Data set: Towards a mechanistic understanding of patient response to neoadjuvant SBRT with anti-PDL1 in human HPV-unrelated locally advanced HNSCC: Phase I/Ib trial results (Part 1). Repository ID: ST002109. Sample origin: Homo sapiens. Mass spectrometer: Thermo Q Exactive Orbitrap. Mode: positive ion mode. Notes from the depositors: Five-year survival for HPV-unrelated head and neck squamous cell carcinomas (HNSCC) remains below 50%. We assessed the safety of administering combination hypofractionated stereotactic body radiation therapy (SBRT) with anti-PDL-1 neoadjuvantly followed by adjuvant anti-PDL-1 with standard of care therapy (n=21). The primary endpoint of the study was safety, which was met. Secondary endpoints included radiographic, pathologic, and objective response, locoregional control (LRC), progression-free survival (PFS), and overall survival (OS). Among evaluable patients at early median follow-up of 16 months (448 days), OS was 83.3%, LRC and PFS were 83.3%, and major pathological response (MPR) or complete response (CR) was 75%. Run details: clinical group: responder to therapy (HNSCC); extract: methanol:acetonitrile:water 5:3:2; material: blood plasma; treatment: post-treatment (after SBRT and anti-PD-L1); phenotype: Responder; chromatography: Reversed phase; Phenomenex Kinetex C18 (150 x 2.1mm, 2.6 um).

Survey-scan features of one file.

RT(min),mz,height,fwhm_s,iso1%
0.54,83.038,3.6e5,1,-
0.55,91.028,2.4e6,2,-
0.55,120.981,1.8e6,1,-
0.55,74.033,5.6e5,1,-
0.55,299.970,4.1e5,3,-
0.55,216.018,4.0e5,3,-
0.55,115.029,3.3e5,4,-
0.55,174.991,3.1e5,2,-
0.55,302.003,3.1e5,3,-
0.56,91.543,7.0e5,1,-
0.56,159.017,2.9e5,2,-
0.57,76.040,5.9e5,2,-
0.57,141.006,5.1e5,2,-
0.57,182.033,3.1e5,2,-
0.57,151.035,3.9e7,2,5
0.57,123.040,2.3e7,3,4
0.57,128.019,1.8e7,3,4
0.57,100.025,8.8e6,3,2
0.57,95.044,7.3e6,2,-
0.57,110.009,6.1e6,3,3
0.57,83.537,3.7e6,3,-
0.57,141.051,3.6e6,3,4
0.57,83.038,3.4e6,3,-
0.57,164.067,3.2e6,3,5
0.57,82.014,2.4e6,3,-
0.57,129.020,2.2e6,3,9
0.57,192.062,2.1e6,2,11
0.57,146.030,2.1e6,2,16
0.57,118.035,2.0e6,3,10
0.57,83.039,1.7e6,3,-
0.57,241.999,1.5e6,1,20
0.57,169.046,1.5e6,3,11
0.57,265.015,1.4e6,1,29
0.57,101.026,1.1e6,3,-
0.57,91.543,7.2e5,2,-
0.57,105.004,5.4e5,3,-
0.57,223.989,5.0e5,2,-
0.57,142.052,4.8e5,2,-
0.57,165.067,4.1e5,2,-
0.57,114.559,4.1e5,3,-
0.57,72.029,3.7e5,2,-
0.57,84.012,3.2e5,3,-
0.57,195.061,2.9e5,2,-
0.58,94.046,5.2e7,3,1
0.58,82.538,2.6e7,3,1
0.58,73.533,9.9e6,2,-
0.58,94.546,6.7e6,2,-
0.58,152.036,4.8e6,2,10
0.58,239.966,4.2e6,1,10
0.58,94.547,3.5e6,3,-
0.58,280.993,3.3e6,1,12
0.58,147.113,3.0e6,3,6
0.58,124.041,2.9e6,3,6
0.58,257.977,2.7e6,2,11
0.58,208.039,2.6e6,2,7
0.58,71.030,2.0e6,3,-
0.58,130.086,1.8e6,3,-
0.58,74.531,1.4e6,3,-
0.58,74.033,1.2e6,2,-
0.58,116.071,1.2e6,2,-
0.58,216.950,1.0e6,2,15
0.58,95.546,7.9e5,2,-
0.58,133.097,7.6e5,2,-
0.58,234.961,7.2e5,2,-
0.58,369.924,6.7e5,2,-
0.58,307.954,6.2e5,2,-
0.58,266.927,5.2e5,2,-
0.58,198.940,5.0e5,1,-
0.58,160.524,4.2e5,1,-
0.58,168.010,3.6e5,2,-
0.58,84.038,3.3e5,2,-
0.58,71.530,3.2e5,2,-
0.58,147.516,3.2e5,2,-
0.58,284.937,3.1e5,2,-
0.58,283.992,3.0e5,3,-
0.58,86.993,2.9e5,2,-
0.58,167.013,4.9e7,2,5
0.58,125.986,3.9e7,2,3
0.58,143.997,2.6e7,2,3
0.58,255.944,7.4e6,2,6
0.58,102.971,4.8e6,2,-
0.58,84.960,4.4e6,2,-
0.58,120.981,3.3e6,2,-
0.58,232.928,3.2e6,2,-
0.58,296.970,2.2e6,2,8
0.58,214.917,2.0e6,2,-
0.58,162.007,1.7e6,2,-
0.58,273.954,1.6e6,2,-
0.58,185.023,1.4e6,3,-
0.58,79.520,1.3e6,2,-
0.58,129.979,1.1e6,2,-
0.58,171.005,1.1e6,2,-
0.58,171.992,7.9e5,2,-
0.58,147.990,5.6e5,2,-
0.58,72.010,4.1e5,2,-
0.58,88.525,3.9e5,2,-
0.58,126.536,3.1e5,3,-
0.59,102.034,1.4e8,2,0
0.59,90.526,9.7e7,2,0
0.59,81.521,5.2e7,2,-
0.59,79.019,3.1e7,2,-
0.59,70.013,2.2e7,2,-
0.59,111.039,1.5e7,2,-
0.59,99.532,1.2e7,2,-
0.59,102.536,1.2e7,2,-
0.59,97.992,8.8e6,2,3
0.59,122.547,8.6e6,2,-
0.59,139.018,6.5e6,2,6
0.59,91.028,6.4e6,2,-
0.59,88.024,6.3e6,2,-
0.59,82.023,3.2e6,2,-
0.59,116.002,3.1e6,2,-
0.59,350.892,2.6e6,2,-
0.59,152.947,2.6e6,2,-
0.59,282.905,2.4e6,2,-
0.59,102.533,2.1e6,2,-
0.59,156.077,1.7e6,4,8
0.59,250.938,1.4e6,2,-
0.59,104.524,1.2e6,2,-
0.59,91.025,1.2e6,2,-
0.59,83.518,1.1e6,2,-
0.59,70.515,1.1e6,2,-
0.59,385.901,1.0e6,2,-
0.59,323.931,1.0e6,2,-
0.59,103.032,9.1e5,2,-
0.59,548.837,8.8e5,1,-
0.59,480.850,8.2e5,1,-
0.59,93.016,7.7e5,2,-
0.59,334.914,7.4e5,2,-
0.59,81.015,7.3e5,2,-
0.59,91.524,6.7e5,2,-
0.59,412.862,6.4e5,1,-
0.59,82.020,5.9e5,2,-
0.59,684.811,5.7e5,1,-
0.59,402.902,5.6e5,2,-
0.59,470.889,5.4e5,2,-
0.59,109.042,5.2e5,1,-
0.59,97.534,4.7e5,2,-
0.59,362.885,4.1e5,1,-
0.59,300.915,3.9e5,1,-
0.59,464.872,3.6e5,2,-
0.59,81.017,3.4e5,2,-
0.59,104.532,3.1e5,1,-
0.59,80.017,3.0e5,2,-
0.59,111.537,3.0e5,2,-
0.59,288.921,1.1e7,2,5
0.59,220.934,7.9e6,2,3
0.59,424.896,3.7e6,2,6
0.59,356.909,3.4e6,2,-
0.59,304.895,3.4e6,2,-
0.59,193.973,2.5e6,2,-
0.59,418.879,2.0e6,2,-
0.59,486.866,1.7e6,2,-
0.59,440.870,1.6e6,2,-
0.59,170.957,1.3e6,2,-
0.59,111.541,1.3e6,2,-
0.59,372.883,1.2e6,2,-
0.59,272.944,1.2e6,2,15
0.59,554.854,1.2e6,1,-
0.59,622.841,9.9e5,1,-
0.59,204.957,8.6e5,3,-
0.59,690.828,7.0e5,1,-
0.59,758.814,6.3e5,1,-
0.59,502.840,5.4e5,2,-
0.59,320.869,5.2e5,2,-
0.59,434.853,4.8e5,2,-
0.59,236.908,4.6e5,2,-
0.59,826.802,4.0e5,1,-
0.59,261.961,3.5e5,1,-
0.59,113.036,3.5e5,3,-
0.59,366.866,3.5e5,2,-
0.59,538.876,3.1e5,1,-
0.59,894.788,2.9e5,1,-
0.60,492.883,2.6e6,2,-
0.60,560.871,2.0e6,2,9
0.60,628.858,1.6e6,1,-
0.60,696.845,1.2e6,1,-
0.60,508.858,1.2e6,2,-
0.60,644.832,1.1e6,1,-
0.60,764.832,1.0e6,2,-
0.60,576.845,8.3e5,2,-
0.60,712.819,8.2e5,1,-
0.60,780.806,7.3e5,2,-
0.60,340.931,6.4e5,2,-
0.60,832.819,5.8e5,2,-
0.60,408.919,5.6e5,2,-
0.60,848.793,5.2e5,2,-
0.60,900.807,5.0e5,2,-
0.60,456.844,3.6e5,1,-
0.60,707.841,3.1e5,1,-
0.60,715.826,2.9e5,1,-
0.60,476.906,2.9e5,2,-
0.61,270.977,8.3e5,3,-
0.61,191.076,5.6e5,3,-
0.61,241.104,3.5e5,8,-
0.61,177.061,3.5e5,3,-
0.61,169.094,3.3e5,4,-
0.61,649.123,3.1e5,4,-
0.61,161.128,2.9e5,4,-
0.62,226.951,7.3e7,2,3
0.62,90.977,4.1e7,2,1
0.62,242.925,4.0e7,2,3
0.62,158.964,2.3e7,2,2
0.62,430.913,1.3e7,2,7
0.62,362.926,1.2e7,2,6
0.62,446.887,9.7e6,2,7
0.62,258.899,9.3e6,2,4
0.62,378.900,9.2e6,2,6
0.62,122.925,7.4e6,2,-
0.62,106.951,7.3e6,2,-
0.62,498.900,7.2e6,2,9
0.62,174.938,6.5e6,2,2
0.62,566.888,5.8e6,2,10
0.62,514.874,5.7e6,2,8
0.62,294.938,5.2e6,2,5
0.62,310.912,4.7e6,2,6
0.62,582.861,4.6e6,2,10
0.62,634.875,4.1e6,2,9
0.62,650.849,4.0e6,2,11
0.62,718.836,3.9e6,2,14
0.62,702.862,3.6e6,2,13
0.62,462.861,3.3e6,2,7
0.62,394.874,3.1e6,2,6
0.62,786.823,2.9e6,2,16
0.62,770.849,2.5e6,2,16
0.62,530.848,2.2e6,2,8
0.62,854.810,2.1e6,2,16
0.62,838.836,2.0e6,2,13
0.62,598.835,1.9e6,2,10
0.62,734.810,1.8e6,1,17
0.62,326.886,1.8e6,2,-
0.62,666.823,1.8e6,1,14
0.62,190.912,1.7e6,2,-
0.62,802.797,1.4e6,1,19
0.62,922.798,1.4e6,2,18
0.62,274.873,1.2e6,2,-
0.62,175.119,1.2e6,4,-
0.62,906.824,1.1e6,2,13
0.62,870.784,1.1e6,2,21
0.62,124.923,1.1e6,2,-
0.62,132.003,9.1e5,2,-
0.62,938.772,8.2e5,1,21
0.62,752.829,7.4e5,1,23
0.62,760.817,7.4e5,2,26
0.62,684.842,7.2e5,1,-
0.62,478.835,7.1e5,2,-
0.62,710.849,7.1e5,2,-
0.62,189.159,6.7e5,2,-
0.62,820.816,6.7e5,1,-
0.62,794.810,6.3e5,1,43
0.62,692.830,6.2e5,2,38
0.62,778.836,6.0e5,2,-
0.62,726.823,5.7e5,2,38
0.62,410.847,5.6e5,1,-
0.62,744.842,5.4e5,2,-
0.62,614.809,5.2e5,2,-
0.62,828.804,5.1e5,2,38
0.62,750.784,5.0e5,2,-
0.62,105.043,5.0e5,2,-
0.62,974.811,5.0e5,2,-
0.62,818.771,4.9e5,1,-
0.62,888.803,4.8e5,1,-
0.62,682.797,4.8e5,2,-
0.62,200.040,4.7e5,3,-
0.62,676.855,4.6e5,2,-
0.62,546.822,4.6e5,2,-
0.62,178.058,4.6e5,3,-
0.62,862.797,4.5e5,1,-
0.62,575.104,4.2e5,4,48
0.62,812.829,4.2e5,2,-
0.62,836.791,4.0e5,1,39
0.62,286.951,4.0e5,3,-
0.62,886.758,3.9e5,2,-
0.62,896.792,3.6e5,1,43
0.62,642.861,3.5e5,2,-
0.62,846.823,3.5e5,2,-
0.62,768.803,3.4e5,1,55
0.62,700.816,3.3e5,1,-
0.62,658.836,3.2e5,1,-
0.62,559.130,3.1e5,5,-
0.62,930.784,3.0e5,1,-
0.62,108.949,6.5e5,2,-
0.63,255.977,5.8e5,2,-
0.63,530.977,5.0e5,1,-
0.63,546.951,3.5e5,1,-
0.63,478.963,2.9e5,1,-
0.63,104.107,2.9e7,1,5
0.63,200.068,2.6e6,1,4
0.63,327.015,2.1e6,2,-
0.63,232.896,1.8e6,1,-
0.63,134.019,1.7e6,2,-
0.63,120.003,8.5e5,2,-
0.63,342.989,8.4e5,2,-
0.63,150.014,8.0e5,2,-
0.63,125.021,7.5e5,1,-
0.63,395.002,7.4e5,2,-
0.63,269.993,6.9e5,2,-
0.63,420.884,6.7e5,1,-
0.63,234.893,6.7e5,2,-
0.63,352.897,6.3e5,1,-
0.63,462.989,6.1e5,2,-
0.63,248.870,5.1e5,1,-
0.63,436.858,5.1e5,1,-
0.63,149.993,4.6e5,1,-
0.63,368.871,4.4e5,1,-
0.63,150.977,4.0e5,3,-
0.63,275.001,3.5e5,1,-
0.63,300.004,3.3e5,1,-
0.63,285.967,3.1e5,1,-
0.63,556.859,3.0e5,1,-
0.64,162.112,1.1e8,1,8
0.64,203.052,5.7e7,2,7
0.64,114.066,5.6e7,1,5
0.64,130.050,1.8e7,4,6
0.64,147.076,1.8e7,4,5
0.64,191.040,1.3e7,2,4
0.64,169.058,1.1e7,2,4
0.64,90.056,1.1e7,2,3
0.64,219.026,1.0e7,2,6
0.64,184.094,8.4e6,1,8
0.64,225.034,7.4e6,1,7
0.64,136.048,5.1e6,1,-
0.64,383.115,4.5e6,2,-
0.64,207.014,3.5e6,2,-
0.64,76.076,3.4e6,1,-
0.64,216.922,3.3e6,2,-
0.64,120.066,3.2e6,2,-
0.64,205.068,2.8e6,2,7
0.64,244.079,1.9e6,2,9
0.64,151.048,1.7e6,2,-
0.64,132.066,1.7e6,2,-
0.64,164.029,1.7e6,1,-
0.64,176.103,1.5e6,2,8
0.64,271.039,1.5e6,1,-
0.64,76.040,1.3e6,14,-
0.64,198.085,1.2e6,2,-
0.64,241.008,1.2e6,1,-
0.64,169.986,1.2e6,2,-
0.64,152.032,1.1e6,3,-
0.64,152.022,1.1e6,1,-
0.64,165.013,1.0e6,1,-
0.64,104.993,9.7e5,1,-
0.64,177.024,9.1e5,2,-
0.64,148.004,8.8e5,3,-
0.64,112.896,8.5e5,2,-
0.64,220.067,8.1e5,1,-
0.64,214.006,7.4e5,1,-
0.64,106.050,7.0e5,4,-
0.64,233.001,6.5e5,1,-
0.64,185.032,6.2e5,3,-
0.64,115.087,6.1e5,1,-
0.64,115.063,5.9e5,1,-
0.64,133.061,5.2e5,4,-
0.64,155.043,5.2e5,4,-
0.64,287.013,5.1e5,1,-
0.64,98.058,4.9e5,1,-
0.64,98.919,4.5e5,4,-
0.64,170.042,4.5e5,2,-
0.64,120.966,4.4e5,1,-
0.64,221.042,4.4e5,1,-
0.64,339.027,4.1e5,1,-
0.64,101.071,4.1e5,7,-
0.64,180.003,3.8e5,2,-
0.64,284.910,3.7e5,1,-
0.64,185.959,3.5e5,2,-
0.64,173.092,3.4e5,2,-
0.64,145.049,3.3e5,1,-
0.64,148.935,3.2e5,1,-
0.64,280.092,3.1e5,2,-
0.64,308.954,3.1e5,1,-
0.64,116.993,2.8e5,1,-
0.64,129.066,1.8e7,1,6
0.64,132.077,1.1e7,2,5
0.64,74.061,8.0e6,2,3
0.64,156.042,6.7e6,2,5
0.64,148.060,4.0e6,3,6
0.64,96.922,1.2e6,4,-
0.64,192.024,1.2e6,2,-
0.64,261.011,1.1e6,1,-
0.64,102.055,9.0e5,4,-
0.64,248.999,8.2e5,1,-
0.64,175.057,8.0e5,2,-
0.64,318.969,6.6e5,1,-
0.64,151.039,4.0e5,3,-
0.64,196.865,3.6e5,3,-
0.64,263.007,3.2e5,1,-
0.64,365.105,3.1e5,2,-
0.64,306.957,3.0e5,2,-
0.64,198.862,3.0e5,2,-
0.64,265.023,2.9e5,3,-
0.65,140.068,3.7e7,2,6
0.65,257.147,7.1e6,1,-
0.65,146.117,2.7e6,2,8
0.65,160.034,1.6e6,1,-
0.65,74.097,1.3e6,5,-
0.65,122.027,7.3e5,2,-
0.65,179.048,4.6e5,1,-
0.65,320.966,4.1e5,2,-
0.65,276.119,3.7e5,3,-
0.65,118.086,1.8e8,2,5
